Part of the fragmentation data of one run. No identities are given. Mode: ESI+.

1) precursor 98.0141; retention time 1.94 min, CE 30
m/z 56.9656 13; 71.9409 6; 72.9379 23; 74.9983 10; 77.9994 24; 86.0072 4; 87.0046 100

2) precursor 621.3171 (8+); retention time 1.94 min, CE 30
m/z 618.9514 78; 619.0734 95; 619.1924 93; 619.3093 41; 655.5505 53; 655.7469 76; 655.9456 74; 656.1434 59; 656.3520 48; 661.1505 55; 661.3500 100; 661.5419 44; 661.7394 53; 691.2091 45; 692.3491 55; 694.9254 88; 695.2107 57; 786.4044 46

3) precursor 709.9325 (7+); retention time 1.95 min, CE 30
m/z 655.7484 43; 655.9425 43; 661.3474 39; 661.5413 36; 661.7444 53; 707.2179 44; 707.3621 30; 707.6472 49; 707.7899 35; 709.9332 100; 810.2474 34; 810.4148 48; 810.5790 92; 810.7454 47; 810.9114 53; 811.0792 35; 811.2468 32; 830.9027 29

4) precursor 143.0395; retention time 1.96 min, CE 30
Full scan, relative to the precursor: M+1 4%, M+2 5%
m/z 60.9873 53; 78.9977 18; 84.9604 40; 97.0081 5; 102.0135 51; 120.0239 100

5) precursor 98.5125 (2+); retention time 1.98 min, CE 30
m/z 56.9657 11; 72.9379 22; 74.9982 6; 77.9994 17; 79.0549 6; 81.0706 18; 86.5062 11; 87.0047 87; 87.5063 4; 108.9586 6; 112.9671 14; 113.9640 100; 131.9743 20

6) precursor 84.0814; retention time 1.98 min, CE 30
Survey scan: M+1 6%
m/z 50.0243 18; 56.9657 39; 61.9595 21; 71.9526 40; 72.0287 100; 84.0815 29

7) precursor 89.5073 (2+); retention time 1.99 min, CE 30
m/z 56.9657 7; 72.0452 100; 72.9379 5; 87.0047 5; 113.9640 14

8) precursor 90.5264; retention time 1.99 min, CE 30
m/z 56.9657 100; 73.0486 4; 79.0186 8

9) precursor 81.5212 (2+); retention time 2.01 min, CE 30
m/z 53.0394 9; 56.9656 85; 58.5055 9; 59.4951 4; 61.1712 4; 63.0073 23; 65.9944 100; 66.0472 7; 67.5108 7; 68.9440 4; 71.0299 29; 72.4069 5; 76.5161 6; 79.0550 77; 84.6716 5; 107.7475 4

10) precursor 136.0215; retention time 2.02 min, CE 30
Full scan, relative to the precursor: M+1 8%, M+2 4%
m/z 109.0114 1; 136.0217 100

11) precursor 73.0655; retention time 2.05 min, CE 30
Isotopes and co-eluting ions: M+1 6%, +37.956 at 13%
m/z 53.0031 6; 55.0552 6; 62.3829 2; 68.3887 2; 69.1419 2; 73.0656 100

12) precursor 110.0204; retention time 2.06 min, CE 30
m/z 72.9378 6; 77.9994 24; 87.0046 100

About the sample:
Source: Homo sapiens
Instrument: Thermo Q Exactive Orbitrap
Sample: material: cultured cells; strain: T24 bladder cancer cell line; treatment: normoxia (control); method: positive mode, reversed phase; time: 24 h; sample source: T24 cells
Title: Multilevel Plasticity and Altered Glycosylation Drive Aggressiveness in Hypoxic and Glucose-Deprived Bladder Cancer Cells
